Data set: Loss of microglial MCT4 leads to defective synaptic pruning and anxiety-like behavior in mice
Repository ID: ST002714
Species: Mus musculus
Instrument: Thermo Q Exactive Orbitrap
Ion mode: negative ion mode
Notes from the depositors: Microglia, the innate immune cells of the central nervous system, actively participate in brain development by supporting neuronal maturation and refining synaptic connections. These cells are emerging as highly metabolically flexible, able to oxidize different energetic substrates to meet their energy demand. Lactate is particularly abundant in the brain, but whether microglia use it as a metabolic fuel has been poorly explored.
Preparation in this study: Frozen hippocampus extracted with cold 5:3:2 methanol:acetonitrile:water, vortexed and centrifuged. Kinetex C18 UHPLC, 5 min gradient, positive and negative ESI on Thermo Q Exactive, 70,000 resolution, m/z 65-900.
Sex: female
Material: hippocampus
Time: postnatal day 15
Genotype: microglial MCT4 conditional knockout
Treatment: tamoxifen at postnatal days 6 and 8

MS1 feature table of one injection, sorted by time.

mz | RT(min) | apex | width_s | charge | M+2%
141.007 | 0.58 | 3.5e4 | 3 | - | -
300.039 | 0.58 | 3.2e4 | 1 | - | -
217.082 | 0.58 | 3.0e4 | 3 | - | -
585.052 | 0.58 | 1.9e4 | 2 | - | -
189.988 | 0.58 | 1.8e4 | 3 | - | -
204.003 | 0.59 | 9.4e4 | 3 | - | -
279.566 | 0.59 | 8.9e4 | 3 | - | -
133.990 | 0.59 | 5.5e4 | 2 | - | -
529.121 | 0.59 | 5.1e4 | 2 | - | -
219.969 | 0.59 | 5.0e4 | 4 | - | -
239.936 | 0.59 | 4.9e4 | 3 | - | -
163.839 | 0.59 | 3.9e4 | 2 | - | -
288.120 | 0.59 | 3.0e4 | 3 | - | -
150.888 | 0.59 | 3.0e4 | 1 | - | -
225.922 | 0.59 | 2.8e4 | 3 | - | -
126.903 | 0.59 | 1.6e4 | 2 | - | -
426.035 | 0.59 | 5.2e4 | 3 | - | -
286.060 | 0.60 | 2.1e4 | 2 | - | -
259.970 | 0.61 | 7.3e4 | 4 | - | -
197.969 | 0.61 | 6.9e4 | 3 | - | -
154.927 | 0.61 | 6.8e4 | 4 | - | -
249.966 | 0.61 | 3.8e4 | 2 | - | -
303.012 | 0.61 | 2.4e4 | 2 | - | -
199.967 | 0.61 | 2.1e4 | 2 | - | -
335.003 | 0.61 | 1.8e4 | 2 | - | -
233.955 | 0.61 | 1.7e4 | 2 | - | -
466.998 | 0.61 | 1.6e4 | 2 | - | -
164.894 | 0.61 | 1.5e4 | 2 | - | -
139.050 | 0.61 | 1.4e4 | 2 | - | -
328.968 | 0.61 | 1.3e4 | 2 | - | -
168.027 | 0.61 | 8.9e4 | 3 | - | -
137.034 | 0.61 | 6.0e4 | 2 | - | -
403.555 | 0.61 | 5.7e4 | 1 | - | -
236.971 | 0.61 | 4.7e4 | 4 | - | -
347.102 | 0.61 | 4.1e4 | 2 | - | -
244.013 | 0.61 | 3.9e4 | 2 | - | -
254.958 | 0.61 | 3.2e4 | 2 | - | -
369.021 | 0.61 | 3.0e4 | 2 | - | -
229.998 | 0.61 | 2.8e4 | 2 | - | -
170.892 | 0.61 | 2.5e4 | 2 | - | -
145.049 | 0.61 | 2.4e4 | 2 | - | -
157.086 | 0.61 | 2.3e4 | 2 | - | -
221.957 | 0.61 | 2.3e4 | 2 | - | -
356.029 | 0.61 | 2.3e4 | 2 | - | -
84.027 | 0.61 | 1.9e4 | 2 | - | -
161.893 | 0.61 | 1.8e4 | 3 | - | -
178.942 | 0.61 | 1.8e4 | 2 | - | -
189.863 | 0.61 | 1.6e4 | 2 | - | -
120.055 | 0.61 | 1.4e4 | 2 | - | -
105.044 | 0.61 | 1.2e4 | 2 | - | -
160.976 | 0.62 | 9.3e4 | 2 | - | -
187.096 | 0.62 | 8.5e4 | 2 | - | -
99.007 | 0.62 | 3.8e4 | 7 | - | -
201.025 | 0.62 | 2.6e4 | 3 | - | -
95.979 | 0.62 | 2.5e4 | 2 | - | -
76.968 | 0.62 | 2.3e4 | 2 | - | -
150.947 | 0.62 | 1.9e4 | 2 | - | -
115.039 | 0.63 | 7.9e4 | 2 | - | -
266.088 | 0.63 | 6.5e4 | 2 | - | -
155.045 | 0.63 | 5.3e4 | 3 | - | -
254.087 | 0.64 | 8.5e4 | 1 | - | -
221.029 | 0.64 | 8.2e4 | 2 | - | -
521.033 | 0.64 | 8.1e4 | 1 | - | -
265.026 | 0.64 | 6.4e4 | 4 | - | -
471.069 | 0.64 | 6.2e4 | 1 | - | -
430.953 | 0.64 | 6.1e4 | 1 | - | -
141.018 | 0.64 | 5.5e4 | 2 | - | -
112.986 | 0.64 | 5.1e4 | 2 | - | -
137.985 | 0.64 | 5.1e4 | 3 | - | -
359.119 | 0.64 | 4.9e4 | 2 | - | -
429.955 | 0.64 | 4.8e4 | 2 | - | -
307.114 | 0.64 | 3.4e4 | 3 | - | -
80.963 | 0.64 | 3.2e4 | 3 | - | -
267.981 | 0.64 | 2.9e4 | 2 | - | -
112.039 | 0.64 | 2.0e4 | 5 | - | -
223.932 | 0.64 | 9.4e4 | 2 | - | -
121.990 | 0.64 | 7.7e4 | 2 | - | -
268.103 | 0.64 | 6.8e4 | 2 | - | -
302.101 | 0.64 | 6.0e4 | 2 | - | -
91.029 | 0.64 | 5.6e4 | 8 | - | -
128.006 | 0.64 | 5.3e4 | 2 | - | -
281.996 | 0.64 | 4.4e4 | 2 | - | -
306.067 | 0.64 | 3.6e4 | 2 | - | -
112.984 | 0.64 | 3.5e4 | 3 | - | -
254.033 | 0.64 | 3.5e4 | 4 | - | -
433.038 | 0.64 | 3.4e4 | 1 | - | -
280.103 | 0.64 | 2.2e4 | 3 | - | -
242.985 | 0.64 | 2.1e4 | 8 | - | -
108.011 | 0.65 | 5.9e4 | 2 | - | -
150.022 | 0.65 | 4.0e4 | 2 | - | -
206.009 | 0.65 | 3.9e4 | 2 | - | -
247.082 | 0.65 | 2.9e4 | 1 | - | -
146.081 | 0.65 | 6.2e4 | 1 | - | -
220.118 | 0.65 | 5.5e4 | 2 | - | -
306.085 | 0.65 | 4.4e4 | 1 | - | -
628.176 | 0.65 | 2.9e4 | 2 | - | -
603.082 | 0.65 | 2.4e4 | 2 | - | -
73.015 | 0.65 | 2.2e4 | 4 | - | -
898.313 | 0.66 | 8.1e4 | 1 | - | -
637.176 | 0.66 | 6.5e4 | 2 | - | -
466.123 | 0.66 | 5.0e4 | 2 | - | -
291.167 | 0.66 | 4.6e4 | 1 | - | -
313.128 | 0.66 | 2.4e4 | 3 | - | -
228.038 | 0.66 | 7.9e4 | 2 | - | -
523.270 | 0.66 | 7.4e4 | 1 | - | -
201.112 | 0.66 | 7.4e4 | 2 | - | -
276.131 | 0.66 | 6.9e4 | 1 | - | -
89.036 | 0.66 | 6.8e4 | 2 | - | -
271.080 | 0.66 | 5.3e4 | 3 | - | -
149.044 | 0.66 | 4.8e4 | 2 | - | -
407.200 | 0.66 | 4.7e4 | 1 | - | -
65.013 | 0.66 | 3.2e4 | 6 | - | -
97.027 | 0.66 | 2.9e4 | 2 | - | -
136.050 | 0.66 | 2.9e4 | 1 | - | -
430.147 | 0.66 | 2.4e4 | 1 | - | -
341.108 | 0.66 | 1.6e4 | 2 | - | -
345.097 | 0.66 | 1.6e4 | 1 | - | -
73.039 | 0.66 | 1.2e4 | 2 | - | -
484.123 | 0.67 | 8.4e4 | 2 | - | -
137.034 | 0.67 | 6.9e4 | 2 | - | -
424.093 | 0.67 | 6.1e4 | 2 | - | -
288.051 | 0.67 | 4.0e4 | 2 | - | -
209.066 | 0.67 | 4.0e4 | 2 | - | -
359.108 | 0.67 | 4.0e4 | 2 | - | -
198.048 | 0.67 | 2.9e4 | 2 | - | -
131.034 | 0.67 | 2.8e4 | 1 | - | -
370.146 | 0.67 | 2.7e4 | 1 | - | -
171.076 | 0.67 | 2.4e4 | 1 | - | -
97.003 | 0.67 | 2.1e4 | 1 | - | -
437.008 | 0.67 | 1.6e4 | 1 | - | -
355.001 | 0.67 | 1.5e4 | 2 | - | -
293.024 | 0.68 | 3.9e4 | 2 | - | -
418.038 | 0.68 | 3.8e4 | 2 | - | -
228.030 | 0.68 | 3.8e4 | 2 | - | -
212.064 | 0.68 | 3.4e4 | 3 | - | -
274.035 | 0.68 | 2.5e4 | 2 | - | -
247.000 | 0.68 | 2.2e4 | 1 | - | -
239.985 | 0.68 | 2.0e4 | 4 | - | -
214.014 | 0.68 | 1.5e4 | 4 | - | -
98.034 | 0.68 | 1.1e4 | 3 | - | -
165.039 | 0.68 | 7.7e4 | 4 | - | -
83.012 | 0.68 | 6.9e4 | 1 | - | -
222.097 | 0.68 | 4.0e4 | 1 | - | -
287.008 | 0.68 | 1.9e4 | 4 | - | -
101.059 | 0.69 | 9.4e4 | 4 | - | -
145.049 | 0.69 | 7.9e4 | 1 | - | -
334.044 | 0.69 | 7.9e4 | 2 | - | -
298.023 | 0.69 | 6.5e4 | 2 | - | -
223.045 | 0.69 | 5.2e4 | 2 | - | -
168.077 | 0.69 | 4.0e4 | 3 | - | -
401.057 | 0.69 | 4.0e4 | 1 | - | -
348.060 | 0.69 | 3.7e4 | 2 | - | -
272.934 | 0.69 | 3.3e4 | 3 | - | -
353.072 | 0.69 | 2.6e4 | 1 | - | -
296.062 | 0.69 | 2.3e4 | 1 | - | -
336.104 | 0.69 | 2.3e4 | 2 | - | -
163.024 | 0.69 | 2.1e4 | 4 | - | -
405.047 | 0.69 | 2.0e4 | 2 | - | -
236.004 | 0.69 | 1.6e4 | 4 | - | -
246.003 | 0.69 | 1.5e4 | 4 | - | -
478.109 | 0.69 | 1.4e4 | 3 | - | -
110.023 | 0.69 | 1.4e4 | 2 | - | -
208.985 | 0.70 | 9.2e4 | 3 | - | -
254.015 | 0.70 | 8.4e4 | 3 | - | -
124.986 | 0.70 | 7.1e4 | 2 | - | -
314.028 | 0.70 | 6.6e4 | 3 | - | -
319.078 | 0.70 | 6.4e4 | 1 | - | -
365.050 | 0.70 | 5.8e4 | 2 | - | -
332.038 | 0.70 | 5.8e4 | 2 | - | -
175.024 | 0.70 | 5.1e4 | 2 | - | -
177.039 | 0.70 | 4.9e4 | 3 | - | -
320.005 | 0.70 | 4.1e4 | 2 | - | -
341.039 | 0.70 | 3.8e4 | 2 | - | -
326.060 | 0.70 | 3.4e4 | 2 | - | -
210.982 | 0.70 | 3.4e4 | 2 | - | -
346.088 | 0.70 | 2.7e4 | 1 | - | -
171.101 | 0.70 | 2.5e4 | 5 | - | -
187.108 | 0.70 | 2.5e4 | 3 | - | -
414.069 | 0.70 | 2.3e4 | 1 | - | -
391.032 | 0.70 | 1.4e4 | 2 | - | -
244.059 | 0.70 | 1.4e4 | 2 | - | -
217.107 | 0.70 | 1.1e4 | 2 | - | -
119.049 | 0.70 | 1.1e4 | 2 | - | -
320.062 | 0.70 | 1.1e4 | 2 | - | -
265.056 | 0.70 | 1.7e4 | 3 | - | -
146.023 | 0.70 | 1.4e4 | 5 | - | -
96.965 | 0.70 | 1.3e4 | 4 | - | -
420.125 | 0.70 | 1.2e4 | 2 | - | -
136.890 | 0.71 | 7.2e4 | 3 | - | -
134.046 | 0.71 | 6.3e4 | 3 | - | -
243.966 | 0.71 | 5.4e4 | 4 | - | -
176.935 | 0.71 | 2.2e4 | 3 | - | -
196.894 | 0.71 | 2.1e4 | 3 | - | -
241.059 | 0.71 | 1.9e4 | 4 | - | -
303.012 | 0.71 | 1.6e4 | 4 | - | -
181.965 | 0.71 | 1.4e4 | 4 | - | -
119.975 | 0.71 | 1.2e4 | 4 | - | -
188.020 | 0.71 | 9.7e3 | 2 | - | -
199.169 | 0.71 | 9.5e3 | 2 | - | -
186.019 | 0.71 | 5.4e4 | 3 | - | -
130.943 | 0.71 | 3.5e4 | 5 | - | -
237.988 | 0.71 | 3.3e4 | 3 | - | -
193.962 | 0.71 | 2.9e4 | 5 | - | -
197.974 | 0.71 | 2.8e4 | 4 | - | -
135.893 | 0.71 | 2.3e4 | 4 | - | -
96.976 | 0.71 | 2.2e4 | 3 | - | -
228.966 | 0.71 | 1.7e4 | 3 | - | -
338.065 | 0.71 | 1.6e4 | 2 | - | -
299.098 | 0.71 | 1.3e4 | 2 | - | -
201.019 | 0.71 | 9.9e3 | 2 | - | -
118.931 | 0.71 | 9.8e3 | 2 | - | -
194.946 | 0.72 | 3.2e4 | 3 | - | -
168.948 | 0.72 | 2.4e4 | 2 | - | -
104.985 | 0.73 | 7.3e4 | 2 | - | -
270.003 | 0.73 | 7.2e4 | 3 | - | -
108.995 | 0.73 | 5.9e4 | 4 | - | -
188.971 | 0.73 | 5.7e4 | 4 | - | -
194.990 | 0.73 | 5.6e4 | 3 | - | -
146.996 | 0.73 | 5.3e4 | 2 | - | -
118.965 | 0.73 | 5.3e4 | 3 | - | -
115.002 | 0.73 | 4.8e4 | 1 | - | -
152.926 | 0.73 | 4.1e4 | 2 | - | -
76.968 | 0.73 | 4.0e4 | 6 | - | -
115.919 | 0.73 | 4.0e4 | 4 | - | -
95.979 | 0.73 | 4.0e4 | 4 | - | -
189.007 | 0.73 | 3.6e4 | 4 | - | -
172.957 | 0.73 | 3.6e4 | 4 | - | -
174.946 | 0.73 | 3.1e4 | 3 | - | -
194.905 | 0.73 | 3.1e4 | 3 | - | -
146.960 | 0.73 | 3.0e4 | 4 | - | -
221.957 | 0.73 | 2.6e4 | 6 | - | -
194.936 | 0.73 | 2.5e4 | 3 | - | -
201.025 | 0.73 | 2.1e4 | 6 | - | -
271.998 | 0.73 | 2.1e4 | 4 | - | -
150.937 | 0.73 | 2.0e4 | 2 | - | -
255.987 | 0.73 | 1.9e4 | 3 | - | -
192.964 | 0.73 | 1.9e4 | 3 | - | -
220.959 | 0.73 | 1.8e4 | 5 | - | -
207.989 | 0.73 | 1.8e4 | 2 | - | -
168.910 | 0.73 | 1.6e4 | 2 | - | -
91.930 | 0.73 | 1.5e4 | 2 | - | -
227.992 | 0.73 | 1.4e4 | 2 | - | -
254.958 | 0.73 | 1.3e4 | 2 | - | -
289.055 | 0.73 | 1.3e4 | 3 | - | -
222.125 | 0.73 | 1.3e4 | 3 | - | -
154.946 | 0.73 | 1.0e4 | 2 | - | -
187.009 | 0.73 | 9.9e3 | 2 | - | -
290.945 | 0.74 | 9.1e4 | 4 | - | -
167.043 | 0.74 | 5.7e4 | 3 | - | -
163.999 | 0.74 | 5.0e4 | 5 | - | -
118.950 | 0.74 | 4.7e4 | 2 | - | -
176.043 | 0.74 | 4.0e4 | 3 | - | -
255.012 | 0.74 | 3.3e4 | 4 | - | -
369.021 | 0.74 | 3.1e4 | 2 | - | -
136.961 | 0.74 | 2.5e4 | 2 | - | -
161.993 | 0.74 | 2.0e4 | 2 | - | -
154.011 | 0.74 | 2.0e4 | 2 | - | -
240.996 | 0.74 | 1.8e4 | 2 | - | -
259.970 | 0.74 | 1.6e4 | 2 | - | -
151.000 | 0.74 | 1.5e4 | 2 | - | -
178.014 | 0.74 | 1.3e4 | 2 | - | -
201.037 | 0.74 | 1.2e4 | 2 | - | -
156.000 | 0.74 | 9.2e3 | 2 | - | -
178.972 | 0.75 | 6.8e4 | 4 | - | -
162.967 | 0.75 | 6.4e4 | 2 | - | -
134.972 | 0.75 | 6.2e4 | 2 | - | -
286.916 | 0.75 | 5.0e4 | 2 | - | -
164.956 | 0.75 | 4.6e4 | 3 | - | -
200.954 | 0.75 | 3.6e4 | 2 | - | -
164.977 | 0.75 | 3.6e4 | 3 | - | -
71.010 | 0.75 | 3.2e4 | 2 | - | -
185.090 | 0.75 | 3.1e4 | 2 | - | -
270.942 | 0.75 | 3.0e4 | 2 | - | -
222.014 | 0.75 | 2.6e4 | 6 | - | -
216.928 | 0.75 | 2.3e4 | 3 | - | -
214.939 | 0.75 | 2.1e4 | 2 | - | -
207.998 | 0.75 | 2.0e4 | 3 | - | -
334.896 | 0.75 | 1.5e4 | 2 | - | -
116.958 | 0.75 | 9.3e4 | 2 | - | -
180.951 | 0.75 | 8.2e4 | 2 | - | -
218.949 | 0.75 | 8.1e4 | 2 | - | -
220.886 | 0.75 | 7.4e4 | 2 | - | -
160.948 | 0.75 | 7.0e4 | 2 | - | -
152.977 | 0.75 | 6.9e4 | 2 | - | -
222.902 | 0.75 | 5.4e4 | 2 | - | -
166.935 | 0.75 | 5.1e4 | 2 | - | -
250.897 | 0.75 | 4.8e4 | 2 | - | -
316.927 | 0.75 | 4.3e4 | 2 | - | -
236.918 | 0.75 | 3.8e4 | 2 | - | -
299.006 | 0.75 | 3.1e4 | 10 | - | -
272.958 | 0.75 | 2.9e4 | 2 | - | -
234.981 | 0.75 | 2.5e4 | 3 | - | -
314.968 | 0.75 | 2.4e4 | 2 | - | -
130.974 | 0.75 | 2.1e4 | 2 | - | -
300.953 | 0.75 | 2.1e4 | 2 | - | -
286.973 | 0.75 | 2.0e4 | 2 | - | -
191.994 | 0.75 | 2.0e4 | 3 | - | -
256.995 | 0.75 | 1.7e4 | 2 | - | -
284.990 | 0.75 | 1.7e4 | 3 | - | -
198.074 | 0.75 | 1.7e4 | 3 | - | -
316.985 | 0.75 | 1.5e4 | 2 | - | -
284.916 | 0.75 | 1.4e4 | 2 | - | -
260.975 | 0.75 | 1.2e4 | 2 | - | -
159.113 | 0.75 | 1.0e4 | 3 | - | -
246.981 | 0.76 | 9.5e4 | 3 | - | -
264.913 | 0.76 | 9.2e4 | 2 | - | -
182.967 | 0.76 | 7.6e4 | 3 | - | -
330.942 | 0.76 | 6.5e4 | 2 | - | -
304.906 | 0.76 | 3.5e4 | 2 | - | -
250.955 | 0.76 | 3.4e4 | 3 | - | -
332.901 | 0.76 | 3.4e4 | 2 | - | -
332.959 | 0.76 | 3.1e4 | 3 | - | -
302.947 | 0.76 | 3.1e4 | 2 | - | -
168.951 | 0.76 | 3.0e4 | 2 | - | -
318.921 | 0.76 | 2.9e4 | 2 | - | -
414.904 | 0.76 | 2.6e4 | 2 | - | -
496.906 | 0.76 | 2.2e4 | 2 | - | -
398.930 | 0.76 | 2.0e4 | 2 | - | -
116.971 | 0.76 | 1.7e4 | 4 | - | -
348.875 | 0.76 | 1.4e4 | 2 | - | -
346.973 | 0.77 | 7.5e4 | 3 | - | -
346.916 | 0.77 | 7.0e4 | 3 | - | -
248.996 | 0.77 | 6.3e4 | 3 | - | -
344.958 | 0.77 | 6.3e4 | 3 | - | -
428.919 | 0.77 | 4.4e4 | 3 | - | -
348.932 | 0.77 | 4.0e4 | 2 | - | -
331.000 | 0.77 | 3.3e4 | 3 | - | -
412.945 | 0.77 | 3.1e4 | 2 | - | -
430.935 | 0.77 | 2.9e4 | 3 | - | -
426.961 | 0.77 | 2.8e4 | 3 | - | -
328.984 | 0.77 | 2.2e4 | 2 | - | -
298.931 | 0.77 | 2.1e4 | 4 | - | -
240.973 | 0.77 | 1.9e4 | 6 | - | -
494.947 | 0.77 | 1.4e4 | 2 | - | -
264.970 | 0.78 | 9.4e4 | 4 | - | -
213.085 | 0.78 | 8.6e4 | 4 | - | -
360.932 | 0.78 | 8.3e4 | 4 | - | -
194.988 | 0.78 | 7.4e4 | 4 | - | -
276.991 | 0.78 | 7.4e4 | 4 | - | -
373.010 | 0.78 | 6.9e4 | 3 | - | -
444.950 | 0.78 | 6.8e4 | 4 | - | -
442.935 | 0.78 | 5.5e4 | 4 | - | -
526.896 | 0.78 | 4.4e4 | 4 | - | -
458.909 | 0.78 | 4.1e4 | 4 | - | -
345.015 | 0.78 | 4.0e4 | 3 | - | -
428.976 | 0.78 | 3.7e4 | 3 | - | -
442.992 | 0.78 | 3.6e4 | 3 | - | -
444.893 | 0.78 | 3.4e4 | 5 | - | -
229.059 | 0.78 | 3.2e4 | 6 | - | -
510.921 | 0.78 | 3.2e4 | 2 | - | -
358.995 | 0.78 | 3.0e4 | 4 | - | -
512.880 | 0.78 | 2.7e4 | 3 | - | -
206.010 | 0.78 | 2.7e4 | 5 | - | -
278.950 | 0.78 | 2.5e4 | 5 | - | -
606.941 | 0.78 | 2.4e4 | 2 | - | -
592.925 | 0.78 | 2.3e4 | 2 | - | -
360.952 | 0.78 | 2.1e4 | 4 | - | -
594.883 | 0.78 | 2.0e4 | 4 | - | -
364.945 | 0.78 | 1.6e4 | 4 | - | -
414.962 | 0.78 | 1.4e4 | 2 | - | -
676.885 | 0.78 | 1.3e4 | 2 | - | -
314.905 | 0.78 | 1.3e4 | 4 | - | -
169.061 | 0.78 | 1.1e4 | 4 | - | -
228.104 | 0.78 | 1.1e4 | 2 | - | -
582.863 | 0.78 | 1.1e4 | 2 | - | -
98.034 | 0.78 | 9.3e3 | 2 | - | -
524.938 | 0.78 | 3.4e4 | 3 | - | -
690.902 | 0.78 | 2.3e4 | 2 | - | -
608.899 | 0.79 | 3.3e4 | 3 | - | -
456.971 | 0.79 | 2.6e4 | 3 | - | -
567.005 | 0.79 | 2.6e4 | 2 | - | -
788.879 | 0.79 | 2.5e4 | 2 | - | -
552.990 | 0.79 | 2.3e4 | 3 | - | -
540.968 | 0.79 | 2.0e4 | 2 | - | -
82.002 | 0.79 | 2.0e4 | 4 | - | -
469.029 | 0.79 | 2.0e4 | 2 | - | -
526.954 | 0.79 | 2.0e4 | 3 | - | -
704.917 | 0.79 | 1.8e4 | 2 | - | -
455.013 | 0.79 | 1.7e4 | 2 | - | -
790.836 | 0.79 | 1.6e4 | 3 | - | -
774.862 | 0.79 | 1.4e4 | 2 | - | -
458.966 | 0.79 | 9.1e4 | 3 | - | -
582.980 | 0.79 | 8.2e4 | 2 | 1 | -
470.987 | 0.79 | 7.2e4 | 3 | - | -
374.968 | 0.79 | 7.1e4 | 3 | - | -
568.964 | 0.79 | 6.8e4 | 3 | - | -
210.962 | 0.79 | 6.2e4 | 5 | - | -
666.941 | 0.79 | 5.3e4 | 2 | - | -
570.923 | 0.79 | 5.1e4 | 3 | - | -
243.075 | 0.79 | 5.0e4 | 4 | - | -
540.912 | 0.79 | 4.6e4 | 4 | - | -
556.885 | 0.79 | 4.6e4 | 4 | - | -
624.873 | 0.79 | 4.4e4 | 4 | - | -
622.915 | 0.79 | 4.0e4 | 3 | - | -
554.948 | 0.79 | 3.6e4 | 3 | - | -
706.875 | 0.79 | 3.4e4 | 3 | - | -
778.933 | 0.79 | 3.2e4 | 2 | - | -
556.943 | 0.79 | 3.1e4 | 3 | - | -
720.891 | 0.79 | 3.0e4 | 2 | - | -
572.918 | 0.79 | 2.9e4 | 3 | - | -
